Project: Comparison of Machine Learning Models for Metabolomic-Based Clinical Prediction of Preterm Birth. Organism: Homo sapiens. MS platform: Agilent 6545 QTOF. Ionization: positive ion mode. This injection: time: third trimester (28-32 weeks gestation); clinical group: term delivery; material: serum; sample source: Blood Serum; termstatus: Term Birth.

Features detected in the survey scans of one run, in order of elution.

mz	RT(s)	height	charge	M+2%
183.073	184	4.2e2	-	-
224.090	184	3.7e2	-	-
100.112	184	5.0e2	-	-
91.006	184	2.6e2	-	-
259.115	185	2.7e2	-	-
134.118	186	3.2e2	-	-
130.966	186	3.9e2	-	-
131.001	186	3.4e2	-	-
219.053	187	1.0e3	-	-
263.080	187	3.5e2	-	-
275.991	187	6.3e2	-	-
122.097	188	3.8e2	-	-
107.541	188	3.7e2	-	-
943.988	188	3.7e2	-	-
115.036	188	3.2e2	-	-
173.030	188	3.0e2	-	-
269.974	188	4.7e2	-	-
232.027	189	3.5e2	-	-
199.058	189	3.4e2	-	-
183.064	189	4.7e2	-	-
224.089	189	4.5e2	-	-
112.028	189	3.9e2	-	-
227.139	190	8.3e2	-	-
220.934	190	3.2e2	-	-
213.073	190	5.7e2	-	-
258.206	190	1.1e3	-	-
195.110	190	4.0e2	-	-
207.024	191	3.9e2	-	-
224.127	191	3.1e2	-	-
185.128	191	5.6e2	-	-
87.924	191	3.1e2	-	-
242.101	191	2.9e2	-	-
194.935	191	2.6e2	-	-
319.162	192	5.9e2	-	-
69.495	192	3.8e2	-	-
241.104	192	3.3e2	-	-
115.960	192	3.3e2	-	-
112.028	192	3.1e2	-	-
239.030	192	2.9e2	-	-
247.128	193	4.1e2	-	-
208.095	194	8.8e2	-	-
261.125	194	8.3e2	-	-
236.023	194	7.9e2	-	-
268.115	194	5.7e2	-	-
124.013	194	5.3e2	-	-
283.165	194	3.7e2	-	-
215.089	194	7.2e2	-	-
165.111	194	4.4e2	-	-
67.996	194	3.4e2	-	-
237.084	194	3.4e2	-	-
141.536	194	3.0e2	-	-
253.012	195	3.2e2	-	-
134.118	195	3.5e2	-	-
140.106	195	7.9e2	-	-
404.214	195	4.6e2	-	-
220.146	195	4.4e2	-	-
185.115	196	6.2e2	-	-
303.140	196	4.2e2	-	-
166.085	196	3.4e2	-	-
164.068	196	2.5e2	-	-
189.075	196	3.2e2	-	-
323.156	197	4.7e2	-	-
258.169	197	9.4e2	-	-
250.104	197	6.8e2	-	-
191.092	197	5.0e2	-	-
243.119	197	3.0e2	-	-
220.934	197	2.9e2	-	-
213.073	198	4.9e2	-	-
181.083	198	1.2e3	-	-
209.079	198	9.0e2	-	-
211.094	198	9.0e2	-	-
90.976	198	7.0e2	-	-
225.074	198	6.2e2	-	-
66.004	198	3.3e2	-	-
69.495	199	3.2e2	-	-
115.036	199	3.2e2	-	-
195.074	200	5.5e2	-	-
199.058	200	2.9e2	-	-
247.048	200	6.3e2	-	-
127.074	201	1.1e3	-	-
432.209	201	3.5e2	-	-
66.004	201	3.1e2	-	-
207.060	201	1.1e3	-	-
163.034	201	5.5e2	-	-
182.079	201	4.6e2	-	-
277.115	201	3.4e2	-	-
171.099	202	5.6e2	-	-
202.107	202	5.1e2	-	-
69.495	202	4.2e2	-	-
367.149	202	4.0e2	-	-
275.086	202	3.8e2	-	-
485.357	202	7.8e2	-	-
367.183	202	4.2e2	-	-
215.089	202	3.3e2	-	-
184.097	202	6.8e2	-	-
225.122	203	3.3e2	-	-
170.081	203	3.3e2	-	-
239.148	203	6.8e2	-	-
120.081	203	4.0e2	-	-
187.089	204	6.7e2	-	-
321.142	204	4.4e2	-	-
194.118	204	4.0e2	-	-
287.110	204	4.2e2	-	-
267.169	204	3.3e2	-	-
219.053	205	6.6e2	-	-
73.065	205	4.2e2	-	-
144.102	205	3.4e2	-	-
166.084	205	1.0e3	-	-
173.020	205	4.2e2	-	-
89.060	206	4.2e2	-	-
111.044	206	3.9e2	-	-
373.191	206	3.3e2	-	-
117.102	206	3.6e2	-	-
201.109	206	4.2e2	-	-
180.064	206	2.8e2	-	-
441.331	207	5.1e2	-	-
143.072	207	4.8e2	-	-
478.250	207	4.1e2	-	-
267.134	207	3.3e2	-	-
170.060	207	1.0e3	-	-
249.060	207	8.5e2	-	-
390.199	207	4.9e2	-	-
200.128	207	3.8e2	-	-
306.038	207	2.6e2	-	-
275.109	207	1.0e3	-	-
289.049	207	4.3e2	-	-
130.065	208	7.3e2	-	-
270.094	208	4.3e2	-	-
115.960	208	3.1e2	-	-
229.104	208	1.1e3	-	-
69.994	208	4.3e2	-	-
215.089	208	2.9e2	-	-
506.245	208	2.9e2	-	-
301.125	209	9.5e2	-	-
200.090	209	3.5e2	-	-
130.966	209	3.4e2	-	-
91.006	209	2.4e2	-	-
394.233	209	6.6e2	-	-
114.092	210	4.5e2	-	-
172.052	210	3.8e2	-	-
197.128	210	3.7e2	-	-
185.114	211	7.6e2	-	-
193.084	211	6.8e2	-	-
237.159	211	4.5e2	-	-
321.151	211	3.4e2	-	-
269.099	211	2.9e2	-	-
233.064	211	5.5e2	-	-
194.118	211	3.4e2	-	-
281.112	211	8.2e2	-	-
236.127	211	7.6e2	-	-
69.495	212	3.0e2	-	-
231.170	212	5.8e2	-	-
445.241	212	5.1e2	-	-
144.174	213	8.8e2	-	-
418.228	213	5.7e2	-	-
506.245	213	5.0e2	-	-
66.004	213	3.1e2	-	-
241.104	213	1.1e3	-	-
319.162	213	7.9e2	-	-
167.067	213	5.3e2	-	-
435.228	213	2.6e2	-	-
432.209	214	6.6e2	-	-
226.016	214	5.3e2	-	-
325.124	214	3.2e2	-	-
187.096	214	6.8e2	-	-
210.044	214	6.4e2	-	-
213.110	214	6.2e2	-	-
289.125	214	4.7e2	-	-
96.520	214	3.7e2	-	-
126.091	214	7.9e2	-	-
221.078	214	4.7e2	-	-
209.128	215	5.9e2	-	-
542.293	215	5.1e2	-	-
106.004	215	4.6e2	-	-
131.036	215	4.2e2	-	-
122.096	215	3.0e2	-	-
545.292	215	2.8e2	-	-
184.169	215	7.3e2	-	-
168.100	215	4.2e2	-	-
275.136	215	4.1e2	-	-
194.117	215	3.2e2	-	-
243.119	215	3.2e2	-	-
225.074	216	6.7e2	-	-
199.057	216	6.3e2	-	-
132.102	216	9.6e2	-	-
410.227	216	5.0e2	-	-
158.118	216	4.2e2	-	-
182.082	217	4.3e2	-	-
217.101	217	3.3e2	-	-
101.949	217	1.1e3	-	-
91.006	217	4.0e2	-	-
131.001	217	2.9e2	-	-
134.118	217	2.8e2	-	-
478.251	218	7.7e2	-	-
215.089	218	6.0e2	-	-
115.960	218	3.5e2	-	-
144.081	219	4.2e2	-	-
198.044	219	6.3e2	-	-
117.549	219	3.5e2	-	-
171.099	220	8.3e2	-	-
413.214	220	6.1e2	-	-
245.099	220	5.9e2	-	-
249.157	220	5.9e2	-	-
97.036	220	6.7e2	-	-
220.934	220	3.4e2	-	-
227.175	220	3.1e2	-	-
234.110	220	9.6e2	-	-
207.063	220	3.8e2	-	-
67.996	220	2.7e2	-	-
257.099	221	4.2e2	-	-
172.097	221	3.5e2	-	-
303.140	222	5.7e2	-	-
158.096	222	2.9e2	-	-
344.157	222	6.9e2	-	-
283.174	222	4.6e2	-	-
300.201	223	7.6e2	-	-
102.091	223	5.8e2	-	-
238.105	223	3.2e2	-	-
134.118	223	4.1e2	-	-
130.030	223	3.9e2	-	-
217.098	223	3.6e2	-	-
200.164	223	1.1e3	-	-
225.043	223	7.3e2	-	-
131.049	223	6.3e2	-	-
106.004	223	3.9e2	-	-
95.086	224	1.1e3	-	-
81.017	224	5.0e2	-	-
133.538	224	3.6e2	-	-
272.119	224	3.1e2	-	-
151.076	224	2.6e2	-	-
163.073	224	8.8e2	-	-
169.085	224	5.1e2	-	-
249.070	224	4.2e2	-	-
543.277	224	3.2e2	-	-
187.096	224	3.0e2	-	-
394.232	224	3.1e2	-	-
115.960	224	3.0e2	-	-
417.218	225	3.5e2	-	-
653.361	225	4.1e2	-	-
249.156	225	3.8e2	-	-
88.509	226	3.7e2	-	-
87.924	226	3.6e2	-	-
159.112	226	3.1e2	-	-
140.107	226	4.4e2	-	-
239.138	226	8.6e2	-	-
319.135	226	7.4e2	-	-
330.178	226	6.7e2	-	-
154.086	226	3.4e2	-	-
190.084	227	1.1e3	-	-
185.079	227	8.0e2	-	-
343.031	227	5.3e2	-	-
156.965	227	3.2e2	-	-
388.184	228	5.4e2	-	-
100.112	228	3.8e2	-	-
168.101	228	4.4e2	-	-
193.084	228	4.1e2	-	-
144.102	228	4.7e2	-	-
144.991	228	2.5e2	-	-
171.113	229	6.4e2	-	-
174.057	229	5.1e2	-	-
205.084	229	4.9e2	-	-
178.084	229	1.0e3	-	-
158.154	229	3.6e2	-	-
315.149	229	3.2e2	-	-
464.236	229	3.2e2	-	-
229.104	229	9.3e2	-	-
102.092	229	6.3e2	-	-
545.293	230	9.4e2	-	-
100.112	230	3.7e2	-	-
243.120	230	9.9e2	-	-
182.035	230	3.9e2	-	-
169.134	230	3.4e2	-	-
505.301	230	5.0e2	-	-
160.052	230	4.3e2	-	-
943.988	230	3.6e2	-	-
197.079	231	7.6e2	-	-
188.070	231	7.3e2	-	-
483.256	231	6.9e2	-	-
167.013	231	5.5e2	-	-
361.172	231	4.3e2	-	-
240.121	231	3.4e2	-	-
115.960	231	3.3e2	-	-
225.073	231	4.5e2	-	-
215.089	232	5.1e2	-	-
543.278	232	3.2e2	-	-
67.996	232	3.1e2	-	-
295.079	232	3.4e2	-	-
224.163	233	3.9e2	-	-
138.091	233	3.9e2	-	-
242.175	233	9.5e2	-	-
130.966	233	3.3e2	-	-
253.155	233	1.2e3	-	-
180.100	233	4.2e2	-	-
299.146	234	3.7e2	-	-
220.935	234	3.4e2	-	-
171.065	234	2.7e2	-	-
142.976	234	9.6e2	-	-
233.126	234	9.5e2	-	-
250.084	234	9.0e2	-	-
193.047	234	4.4e2	-	-
330.178	235	4.5e2	-	-
208.095	235	5.4e2	-	-
171.112	235	8.5e2	-	-
179.128	235	4.4e2	-	-
246.170	236	9.6e2	-	-
213.072	236	2.8e2	-	-
144.102	236	4.3e2	-	-
122.096	236	7.9e2	-	-
125.060	236	7.1e2	-	-
245.126	236	6.5e2	-	-
289.125	236	6.0e2	-	-
128.070	236	3.1e2	-	-
521.295	236	3.1e2	-	-
194.117	237	1.1e3	-	-
178.084	237	5.4e2	-	-
134.118	237	3.6e2	-	-
239.126	237	1.1e3	-	-
176.068	237	7.9e2	-	-
255.170	237	5.9e2	-	-
303.130	237	3.9e2	-	-
263.073	237	3.8e2	-	-
256.115	237	3.7e2	-	-
220.935	237	2.9e2	-	-
404.214	238	1.0e3	-	-
202.047	238	6.7e2	-	-
192.063	238	5.0e2	-	-
345.177	238	4.3e2	-	-
327.201	238	3.0e2	-	-
183.100	238	3.9e2	-	-
516.286	238	2.8e2	-	-
589.319	239	6.0e2	-	-
499.252	239	3.9e2	-	-
515.282	239	9.6e2	-	-
144.081	239	7.9e2	-	-
386.204	239	5.5e2	-	-
154.050	240	6.0e2	-	-
176.032	240	5.7e2	-	-
158.047	240	4.6e2	-	-
151.073	240	5.1e2	-	-
245.186	241	3.5e2	-	-
363.161	241	7.6e2	-	-
390.248	241	7.2e2	-	-
179.068	241	4.9e2	-	-
175.034	241	1.0e3	-	-
226.951	241	2.8e2	-	-
255.119	242	5.2e2	-	-
253.105	242	3.3e2	-	-
270.191	242	3.0e2	-	-
91.006	243	3.7e2	-	-
656.361	243	8.5e2	-	-
700.386	243	5.0e2	-	-
180.100	243	4.5e2	-	-
190.084	243	4.2e2	-	-
220.934	243	3.0e2	-	-
943.989	243	2.9e2	-	-
115.960	243	2.9e2	-	-
196.097	244	3.3e2	-	-
130.966	244	2.8e2	-	-
106.004	244	3.9e2	-	-
192.100	244	3.5e2	-	-
308.687	245	2.9e2	-	-
100.076	245	1.1e3	-	-
657.364	245	3.5e2	-	-
185.079	245	8.9e2	-	-
524.283	245	4.2e2	-	-
243.120	246	9.7e2	-	-
594.324	246	5.6e2	-	-
259.114	246	5.0e2	-	-
449.243	246	3.5e2	-	-
559.309	246	2.5e2	-	-
441.246	247	4.9e2	-	-
289.125	247	3.7e2	-	-
227.088	247	3.7e2	-	-
115.040	247	3.3e2	-	-
275.080	247	4.9e2	-	-
616.368	247	3.9e2	-	-
255.084	247	3.2e2	-	-
289.152	247	3.5e2	-	-
542.298	248	4.5e2	-	-
295.079	248	4.1e2	-	-
398.204	248	3.0e2	-	-
202.084	248	1.0e3	-	-
172.103	248	4.0e2	-	-
220.934	248	3.7e2	-	-
186.068	248	7.0e2	-	-
115.960	248	2.8e2	-	-
188.065	248	2.4e2	-	-
163.073	249	6.3e2	-	-
271.115	249	6.6e2	-	-
235.094	249	4.0e2	-	-
69.495	250	3.4e2	-	-
265.118	250	8.8e2	-	-
345.196	250	2.8e2	-	-
364.221	250	2.8e2	-	-
221.128	250	2.6e2	-	-
213.072	250	4.9e2	-	-
200.165	250	3.9e2	-	-
287.100	250	1.1e3	-	-
100.112	250	3.5e2	-	-
263.138	250	2.8e2	-	-
